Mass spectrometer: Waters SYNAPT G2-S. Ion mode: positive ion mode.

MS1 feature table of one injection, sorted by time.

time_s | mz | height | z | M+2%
225 | 456.586 | 3.9e2 | - | -
225 | 140.002 | 3.4e2 | - | -
226 | 149.024 | 2.7e2 | - | -
226 | 280.097 | 5.5e2 | - | -
226 | 136.062 | 3.6e2 | - | -
226 | 385.065 | 2.7e2 | - | -
227 | 456.584 | 5.2e2 | 2 | -
227 | 136.063 | 4.0e2 | - | -
228 | 170.128 | 3.0e2 | - | -
228 | 456.590 | 3.2e2 | - | -
229 | 214.955 | 3.4e2 | - | -
230 | 136.062 | 3.2e2 | - | -
230 | 456.586 | 4.9e2 | 2 | -
230 | 111.092 | 2.7e2 | - | -
230 | 240.988 | 2.5e2 | - | -
232 | 912.163 | 2.5e2 | - | -
233 | 82.998 | 3.9e2 | - | -
233 | 428.035 | 3.5e2 | - | -
233 | 256.965 | 5.1e2 | - | -
234 | 170.129 | 3.1e2 | - | -
234 | 768.120 | 2.7e2 | - | -
234 | 183.112 | 2.9e2 | - | -
235 | 456.581 | 2.4e2 | - | -
237 | 194.117 | 4.8e2 | - | -
237 | 240.988 | 2.3e2 | - | -
237 | 384.566 | 3.5e2 | - | -
237 | 149.024 | 2.4e2 | - | -
238 | 111.092 | 3.3e2 | - | -
238 | 256.965 | 5.4e2 | - | -
238 | 82.998 | 4.4e2 | - | -
239 | 384.565 | 4.0e2 | - | -
239 | 128.953 | 3.0e2 | - | -
240 | 214.956 | 2.6e2 | - | -
240 | 428.032 | 2.5e2 | - | -
241 | 124.025 | 5.4e2 | - | -
241 | 150.113 | 3.2e2 | - | -
241 | 767.624 | 3.0e2 | - | -
245 | 769.119 | 3.6e2 | - | -
245 | 384.564 | 3.7e2 | - | -
245 | 816.053 | 3.0e2 | - | -
246 | 769.110 | 4.4e2 | - | -
246 | 214.955 | 3.0e2 | - | -
246 | 800.586 | 2.5e2 | - | -
246 | 816.552 | 2.7e2 | - | -
246 | 827.036 | 2.5e2 | - | -
246 | 194.118 | 5.0e2 | - | -
246 | 769.129 | 3.5e2 | - | -
246 | 524.399 | 3.1e2 | - | -
246 | 758.608 | 2.7e2 | - | -
247 | 819.568 | 3.4e2 | - | -
247 | 800.086 | 3.5e2 | - | -
247 | 797.575 | 3.2e2 | - | -
247 | 1106.208 | 3.1e2 | - | -
247 | 513.611 | 2.6e2 | - | -
247 | 779.095 | 5.0e2 | 2 | -
247 | 787.080 | 3.9e2 | - | -
247 | 365.106 | 2.9e2 | - | -
248 | 280.099 | 5.2e2 | - | -
248 | 808.565 | 3.5e2 | - | -
248 | 187.145 | 2.7e2 | - | -
248 | 827.045 | 3.1e2 | 2 | -
248 | 800.077 | 3.3e2 | 2 | -
248 | 513.615 | 3.0e2 | - | -
248 | 808.068 | 4.7e2 | 1 | -
249 | 786.581 | 3.2e2 | 2 | -
249 | 798.580 | 2.5e2 | - | -
249 | 827.535 | 3.2e2 | - | -
249 | 758.105 | 4.1e2 | - | -
249 | 1026.224 | 4.0e2 | 1 | -
249 | 512.083 | 5.3e2 | - | -
249 | 512.410 | 4.3e2 | - | -
249 | 82.998 | 4.0e2 | - | -
249 | 789.593 | 3.6e2 | 2 | -
249 | 429.042 | 2.5e2 | - | -
250 | 512.078 | 4.2e2 | - | -
250 | 779.608 | 3.9e2 | - | -
250 | 819.062 | 3.3e2 | - | -
250 | 798.078 | 2.6e2 | - | -
251 | 1106.193 | 3.3e2 | - | -
251 | 805.057 | 2.8e2 | - | -
251 | 365.104 | 3.9e2 | - | -
251 | 758.116 | 2.6e2 | 1 | -
251 | 136.062 | 3.4e2 | - | -
252 | 150.113 | 3.5e2 | - | -
252 | 816.053 | 3.4e2 | 2 | -
252 | 170.129 | 2.9e2 | - | -
252 | 827.035 | 2.5e2 | - | -
252 | 838.035 | 2.5e2 | - | -
252 | 778.622 | 3.6e2 | - | -
253 | 805.561 | 2.4e2 | - | -
253 | 790.092 | 2.4e2 | - | -
254 | 758.607 | 2.4e2 | - | -
254 | 214.954 | 3.5e2 | - | -
254 | 808.079 | 2.6e2 | - | -
255 | 280.096 | 5.3e2 | - | -
255 | 183.114 | 3.1e2 | - | -
255 | 187.146 | 2.4e2 | - | -
255 | 338.968 | 2.3e2 | - | -
255 | 778.596 | 5.3e2 | - | -
255 | 512.077 | 4.5e2 | - | -
255 | 819.060 | 2.7e2 | - | -
256 | 140.002 | 3.9e2 | - | -
256 | 786.594 | 2.6e2 | - | -
256 | 256.966 | 4.3e2 | - | -
256 | 194.120 | 2.8e2 | - | -
256 | 508.003 | 5.0e2 | - | -
256 | 789.600 | 2.8e2 | - | -
259 | 416.603 | 2.7e2 | - | -
259 | 511.743 | 3.5e2 | - | -
259 | 256.962 | 3.1e2 | - | -
259 | 786.081 | 3.1e2 | - | -
260 | 280.096 | 5.4e2 | - | -
260 | 99.980 | 2.6e2 | - | -
260 | 797.077 | 4.1e2 | - | -
260 | 790.094 | 3.2e2 | - | -
260 | 779.100 | 4.2e2 | - | -
260 | 808.075 | 2.9e2 | - | -
261 | 789.600 | 2.8e2 | - | -
261 | 111.092 | 3.8e2 | - | -
261 | 769.124 | 2.5e2 | - | -
261 | 786.088 | 5.5e2 | - | -
261 | 140.002 | 4.7e2 | - | -
262 | 512.083 | 3.1e2 | - | -
262 | 511.742 | 5.2e2 | - | -
262 | 150.112 | 4.0e2 | - | -
262 | 171.151 | 3.3e2 | - | -
263 | 778.099 | 5.1e2 | 2 | -
263 | 797.080 | 4.0e2 | 2 | -
264 | 797.575 | 2.6e2 | - | -
265 | 786.086 | 4.2e2 | 2 | -
265 | 808.067 | 2.6e2 | - | -
265 | 512.078 | 4.2e2 | - | -
265 | 82.998 | 4.2e2 | - | -
265 | 789.095 | 3.1e2 | 1 | -
266 | 428.042 | 4.0e2 | - | -
266 | 150.113 | 2.5e2 | - | -
266 | 808.569 | 2.4e2 | - | -
266 | 779.108 | 2.3e2 | - | -
266 | 183.113 | 3.1e2 | - | -
267 | 768.607 | 2.3e2 | - | -
267 | 786.094 | 2.6e2 | - | -
268 | 511.744 | 4.7e2 | - | -
268 | 768.618 | 4.9e2 | - | -
269 | 187.144 | 2.9e2 | - | -
269 | 511.745 | 3.2e2 | - | -
269 | 111.092 | 2.7e2 | - | -
270 | 508.006 | 2.5e2 | - | -
271 | 768.618 | 3.3e2 | - | -
272 | 428.038 | 4.2e2 | - | -
272 | 240.987 | 2.9e2 | - | -
272 | 214.954 | 2.5e2 | - | -
272 | 508.003 | 2.3e2 | - | -
273 | 194.118 | 5.3e2 | - | -
273 | 778.599 | 2.5e2 | - | -
273 | 786.085 | 3.0e2 | 2 | -
273 | 768.125 | 4.4e2 | - | -
273 | 183.114 | 2.8e2 | - | -
273 | 170.128 | 2.5e2 | - | -
274 | 140.002 | 5.2e2 | - | -
274 | 217.106 | 3.1e2 | - | -
274 | 128.953 | 3.6e2 | - | -
275 | 183.111 | 2.5e2 | - | -
275 | 136.062 | 2.7e2 | - | -
277 | 768.614 | 2.3e2 | - | -
277 | 140.003 | 3.8e2 | - | -
277 | 111.092 | 3.5e2 | - | -
278 | 778.113 | 2.7e2 | - | -
278 | 778.605 | 2.4e2 | - | -
278 | 183.115 | 3.0e2 | - | -
278 | 256.968 | 2.9e2 | - | -
279 | 778.104 | 2.8e2 | - | -
279 | 136.061 | 3.2e2 | - | -
280 | 256.961 | 2.3e2 | - | -
280 | 140.002 | 3.4e2 | - | -
280 | 150.113 | 3.3e2 | - | -
280 | 428.042 | 2.6e2 | - | -
281 | 128.955 | 2.8e2 | - | -
281 | 240.986 | 2.8e2 | - | -
282 | 136.063 | 3.8e2 | - | -
282 | 553.598 | 2.7e2 | - | -
284 | 111.092 | 3.5e2 | - | -
284 | 240.988 | 2.6e2 | - | -
285 | 768.125 | 2.7e2 | - | -
285 | 280.094 | 3.1e2 | - | -
285 | 768.617 | 2.9e2 | - | -
286 | 111.092 | 2.8e2 | - | -
287 | 170.129 | 2.6e2 | - | -
287 | 171.149 | 2.5e2 | - | -
287 | 428.037 | 4.0e2 | - | -
288 | 768.114 | 4.8e2 | - | -
288 | 140.002 | 4.1e2 | - | -
289 | 768.130 | 2.9e2 | - | -
289 | 240.988 | 2.8e2 | - | -
289 | 111.092 | 2.6e2 | - | -
289 | 217.104 | 3.5e2 | - | -
290 | 150.113 | 2.9e2 | - | -
290 | 214.957 | 2.7e2 | - | -
290 | 767.622 | 3.3e2 | - | -
291 | 214.953 | 3.9e2 | - | -
291 | 786.082 | 2.5e2 | - | -
292 | 128.954 | 3.4e2 | - | -
292 | 217.107 | 2.5e2 | - | -
292 | 183.114 | 2.5e2 | - | -
292 | 428.040 | 3.1e2 | - | -
292 | 778.105 | 2.3e2 | - | -
293 | 111.092 | 2.5e2 | - | -
293 | 150.113 | 2.9e2 | - | -
297 | 128.954 | 2.7e2 | - | -
297 | 217.104 | 2.9e2 | - | -
298 | 240.988 | 3.1e2 | - | -
299 | 197.129 | 3.3e2 | - | -
299 | 228.121 | 2.6e2 | - | -
299 | 768.106 | 2.7e2 | - | -
299 | 767.615 | 4.6e2 | - | -
299 | 136.062 | 3.6e2 | - | -
299 | 99.979 | 2.3e2 | - | -
300 | 767.112 | 4.4e2 | - | -
300 | 183.115 | 2.8e2 | - | -
301 | 214.952 | 2.7e2 | - | -
301 | 111.092 | 2.4e2 | - | -
302 | 768.120 | 2.4e2 | - | -
302 | 767.613 | 3.8e2 | - | -
303 | 767.118 | 4.3e2 | - | -
303 | 217.104 | 2.7e2 | - | -
304 | 150.113 | 2.6e2 | - | -
305 | 172.945 | 2.4e2 | - | -
305 | 136.062 | 3.1e2 | - | -
306 | 767.612 | 3.7e2 | - | -
306 | 183.113 | 3.6e2 | - | -
307 | 140.002 | 5.1e2 | - | -
307 | 170.129 | 3.5e2 | - | -
310 | 428.037 | 4.2e2 | - | -
310 | 126.022 | 2.3e2 | - | -
310 | 768.118 | 3.8e2 | - | -
311 | 111.092 | 3.1e2 | - | -
311 | 214.953 | 2.7e2 | - | -
313 | 124.026 | 4.7e2 | - | -
313 | 82.998 | 5.1e2 | - | -
313 | 136.062 | 3.2e2 | - | -
313 | 172.944 | 2.6e2 | - | -
314 | 150.112 | 2.4e2 | - | -
314 | 140.002 | 4.2e2 | - | -
316 | 239.150 | 2.6e2 | - | -
316 | 261.130 | 4.3e2 | - | -
316 | 767.611 | 2.8e2 | 2 | -
317 | 428.036 | 3.9e2 | - | -
317 | 214.954 | 2.4e2 | - | -
318 | 171.151 | 3.5e2 | - | -
318 | 343.131 | 5.7e2 | - | -
318 | 150.113 | 2.5e2 | - | -
319 | 405.170 | 4.4e2 | - | -
319 | 767.620 | 3.1e2 | - | -
319 | 461.141 | 2.8e2 | - | -
319 | 170.129 | 2.6e2 | - | -
319 | 481.235 | 4.0e2 | 1 | -
320 | 261.132 | 4.5e2 | - | -
321 | 172.944 | 2.6e2 | - | -
321 | 214.954 | 2.4e2 | - | -
322 | 124.025 | 5.3e2 | - | -
322 | 359.104 | 3.9e2 | - | -
323 | 418.579 | 4.4e2 | 1 | -
323 | 820.023 | 4.3e2 | - | -
324 | 836.147 | 3.1e2 | - | -
324 | 359.102 | 2.6e2 | - | -
325 | 820.525 | 3.8e2 | - | -
325 | 428.033 | 2.4e2 | - | -
325 | 767.114 | 4.6e2 | - | -
325 | 111.092 | 3.6e2 | - | -
326 | 280.094 | 2.7e2 | - | -
326 | 183.115 | 2.3e2 | - | -
326 | 768.127 | 2.6e2 | - | -
327 | 768.117 | 3.3e2 | - | -
327 | 820.025 | 4.0e2 | - | -
327 | 428.037 | 4.0e2 | - | -
328 | 767.120 | 3.1e2 | - | -
328 | 128.954 | 3.6e2 | - | -
329 | 136.062 | 3.1e2 | - | -
329 | 547.022 | 2.4e2 | - | -
329 | 820.525 | 3.0e2 | - | -
329 | 767.613 | 2.8e2 | - | -
330 | 428.040 | 4.6e2 | - | -
330 | 261.133 | 2.6e2 | - | -
330 | 820.534 | 3.3e2 | - | -
330 | 170.131 | 2.6e2 | - | -
331 | 293.116 | 4.3e2 | - | -
331 | 445.163 | 3.8e2 | - | -
331 | 150.114 | 3.3e2 | - | -
331 | 547.019 | 2.9e2 | 3 | -
331 | 767.116 | 4.7e2 | - | -
331 | 239.150 | 2.5e2 | - | -
332 | 140.004 | 5.0e2 | - | -
332 | 768.109 | 3.1e2 | - | -
332 | 768.119 | 3.2e2 | - | -
333 | 124.026 | 5.3e2 | - | -
333 | 183.113 | 2.8e2 | - | -
333 | 99.979 | 2.5e2 | - | -
334 | 767.109 | 4.1e2 | - | -
334 | 428.032 | 2.6e2 | - | -
335 | 607.014 | 3.0e2 | - | -
336 | 150.113 | 4.0e2 | - | -
336 | 768.118 | 2.5e2 | - | -
337 | 821.524 | 4.0e2 | 2 | -
337 | 128.954 | 3.2e2 | - | -
337 | 214.954 | 2.6e2 | - | -
337 | 559.669 | 2.6e2 | - | -
337 | 831.012 | 4.3e2 | - | -
337 | 99.979 | 2.3e2 | - | -
337 | 428.037 | 4.5e2 | 1 | -
338 | 111.092 | 3.4e2 | - | -
338 | 839.000 | 2.4e2 | 2 | -
338 | 831.023 | 4.3e2 | 2 | -
338 | 768.121 | 3.2e2 | - | -
338 | 139.123 | 2.8e2 | - | -
339 | 140.003 | 4.6e2 | - | -
339 | 819.028 | 3.4e2 | - | -
339 | 136.061 | 3.3e2 | - | -
340 | 547.014 | 4.1e2 | - | -
341 | 154.124 | 3.2e2 | - | -
341 | 214.955 | 2.4e2 | - | -
341 | 820.512 | 3.6e2 | - | -
341 | 194.118 | 4.4e2 | - | -
341 | 82.998 | 3.4e2 | - | -
342 | 150.114 | 3.4e2 | - | -
343 | 428.040 | 3.5e2 | - | -
343 | 768.128 | 2.5e2 | - | -
344 | 384.566 | 2.6e2 | - | -
344 | 428.035 | 3.0e2 | - | -
344 | 170.129 | 2.7e2 | - | -
345 | 305.158 | 3.6e2 | - | -
345 | 283.176 | 2.8e2 | - | -
345 | 384.562 | 2.5e2 | - | -
347 | 111.092 | 3.0e2 | - | -
347 | 139.122 | 2.3e2 | - | -
348 | 149.024 | 2.7e2 | - | -
349 | 171.150 | 2.6e2 | - | -
349 | 136.062 | 2.4e2 | - | -
349 | 339.228 | 3.3e2 | - | -
349 | 768.126 | 3.2e2 | - | -
350 | 128.954 | 3.0e2 | - | -
351 | 124.025 | 5.5e2 | - | -
352 | 283.176 | 2.6e2 | - | -
352 | 170.129 | 2.8e2 | - | -
353 | 428.037 | 3.6e2 | - | -
354 | 183.115 | 2.7e2 | - | -
354 | 305.157 | 2.4e2 | - | -
357 | 428.036 | 2.5e2 | - | -
358 | 82.998 | 4.0e2 | - | -
358 | 150.113 | 2.5e2 | - | -
359 | 428.036 | 3.7e2 | - | -
359 | 124.026 | 3.1e2 | - | -
359 | 768.123 | 2.7e2 | - | -
362 | 136.062 | 3.4e2 | - | -
364 | 111.093 | 2.9e2 | - | -
365 | 183.112 | 2.8e2 | - | -
365 | 171.149 | 2.4e2 | - | -
367 | 349.183 | 2.8e2 | - | -
367 | 150.113 | 2.4e2 | - | -
368 | 327.202 | 4.1e2 | - | -
368 | 328.208 | 2.3e2 | - | -
368 | 82.998 | 3.0e2 | - | -
368 | 183.113 | 2.8e2 | - | -
369 | 170.129 | 3.4e2 | - | -
369 | 128.953 | 2.8e2 | - | -
370 | 194.120 | 3.8e2 | - | -
370 | 128.954 | 2.4e2 | - | -
370 | 256.967 | 4.0e2 | - | -
370 | 768.125 | 3.4e2 | - | -
370 | 136.062 | 3.3e2 | - | -
371 | 327.200 | 3.8e2 | - | -
371 | 124.025 | 5.2e2 | - | -
371 | 327.205 | 3.2e2 | - | -
371 | 214.954 | 3.4e2 | - | -
372 | 183.114 | 3.0e2 | - | -
374 | 182.192 | 2.3e2 | - | -
375 | 150.113 | 3.0e2 | - | -
377 | 214.953 | 3.0e2 | - | -
377 | 327.202 | 2.9e2 | - | -
377 | 150.114 | 3.3e2 | - | -
378 | 428.038 | 3.4e2 | - | -
378 | 183.114 | 2.5e2 | - | -
378 | 354.239 | 3.0e2 | - | -
379 | 171.149 | 2.6e2 | - | -
379 | 768.114 | 2.9e2 | - | -
379 | 124.025 | 5.2e2 | - | -
381 | 102.969 | 2.8e2 | - | -
381 | 128.954 | 2.7e2 | - | -
382 | 136.063 | 2.9e2 | - | -
382 | 171.151 | 2.5e2 | - | -
382 | 428.038 | 2.7e2 | - | -
382 | 271.201 | 2.5e2 | - | -
383 | 111.092 | 3.8e2 | - | -
384 | 140.003 | 4.8e2 | - | -
384 | 388.253 | 3.6e2 | - | -
385 | 327.204 | 3.3e2 | - | -
387 | 128.955 | 3.1e2 | - | -
388 | 768.123 | 3.3e2 | - | -
388 | 271.199 | 2.8e2 | - | -
389 | 183.112 | 2.8e2 | - | -
389 | 111.092 | 2.7e2 | - | -
389 | 428.035 | 2.8e2 | - | -
